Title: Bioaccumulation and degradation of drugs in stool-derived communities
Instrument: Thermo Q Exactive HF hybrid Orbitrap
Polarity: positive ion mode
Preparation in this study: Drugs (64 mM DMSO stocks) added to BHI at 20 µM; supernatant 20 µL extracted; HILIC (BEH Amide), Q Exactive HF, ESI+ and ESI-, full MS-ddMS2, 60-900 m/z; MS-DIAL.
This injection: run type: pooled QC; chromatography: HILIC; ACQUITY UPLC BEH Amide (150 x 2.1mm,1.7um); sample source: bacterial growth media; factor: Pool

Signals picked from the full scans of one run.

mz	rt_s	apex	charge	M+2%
511.1491	115	5.7e5	-	-
266.1865	115	5.2e5	-	-
84.1264	115	5.0e5	-	-
337.2236	115	4.9e5	-	-
202.1804	115	4.8e5	-	-
196.1446	115	4.6e5	-	-
372.2128	115	4.5e5	-	-
103.0546	115	3.8e5	-	-
225.1598	115	3.6e5	-	-
365.1822	116	3.3e6	1	-
128.1072	116	1.4e6	-	-
206.0847	116	1.3e6	1	-
133.0722	116	1.2e6	-	-
479.2616	116	9.9e5	-	-
203.0486	116	6.9e5	-	-
62.7869	116	6.5e5	-	-
211.1078	116	5.6e5	-	-
275.1392	116	5.5e5	-	-
188.1394	116	4.9e5	-	-
269.1320	116	4.3e5	-	-
370.0698	116	4.2e5	-	-
354.1661	116	4.1e5	-	-
406.1974	116	4.1e5	-	-
84.0450	116	3.5e5	-	-
138.0915	116	3.2e6	1	-
473.2766	116	2.9e6	1	-
222.1714	116	2.7e6	1	-
205.0643	116	1.6e6	-	-
427.2190	116	1.5e6	1	-
479.2118	116	8.7e5	1	-
270.1449	116	8.6e5	-	-
231.1339	116	8.0e5	-	-
366.2024	116	7.9e5	-	-
146.1288	116	5.1e5	-	-
141.0659	116	4.8e5	-	-
322.1871	116	4.5e5	-	-
230.1156	116	3.4e5	-	-
544.2407	117	2.0e6	1	-
221.1034	117	1.2e6	-	-
573.3039	117	4.1e5	-	-
701.3874	117	3.6e5	-	-
303.1704	117	2.0e6	1	-
262.0976	117	1.5e6	1	-
190.1075	117	1.4e6	-	-
392.2546	117	1.1e6	1	-
295.1291	117	8.6e5	-	-
115.0869	117	5.3e5	-	-
265.1185	117	4.2e5	-	-
443.3232	117	3.9e5	-	-
125.0711	118	3.7e6	1	-
60.0643	118	2.4e6	-	-
203.1028	118	2.2e6	1	-
172.1081	118	2.0e6	-	-
264.1345	118	1.4e6	-	-
242.1864	118	1.0e6	-	-
475.2927	118	1.0e6	1	-
151.0867	118	9.5e5	-	-
604.3349	118	6.9e5	1	-
318.2178	118	5.8e5	-	-
574.2871	118	5.1e5	-	-
248.1395	118	5.0e5	-	-
77.5494	118	4.8e5	-	-
193.0973	118	4.7e5	-	-
230.1865	118	4.6e5	-	-
198.1127	118	4.4e5	-	-
245.1283	118	4.2e5	-	-
572.3656	118	4.2e5	-	-
248.1606	118	3.8e5	-	-
150.0663	118	3.7e5	-	-
254.1389	118	3.6e5	-	-
428.2506	118	3.5e5	-	-
77.5508	118	3.4e5	-	-
239.1755	118	1.7e6	1	-
175.0867	118	1.5e6	-	-
60.0580	118	7.0e5	-	-
283.1289	118	6.6e5	-	-
184.0970	118	6.2e5	-	-
84.0561	118	5.4e5	-	-
114.0552	118	5.4e5	-	-
160.1334	118	4.9e5	-	-
208.1557	118	4.5e5	-	-
259.1036	118	4.5e5	-	-
275.1602	118	4.3e5	-	-
213.1599	118	4.1e5	-	-
463.1013	118	3.7e5	-	-
512.2873	118	3.3e5	-	-
313.1548	118	1.2e6	1	-
211.1192	118	1.0e6	-	-
117.1025	118	7.5e5	-	-
90.0918	119	4.4e6	-	-
402.3077	119	1.9e6	1	-
109.0763	119	1.4e6	-	-
298.1148	119	9.5e5	-	-
138.1027	119	7.3e5	-	-
147.0553	119	6.9e5	-	-
390.1762	119	4.7e5	-	-
280.9957	119	4.7e5	-	-
75.0688	119	3.7e5	-	-
285.1348	119	4.6e6	1	-
169.0973	119	3.7e6	1	-
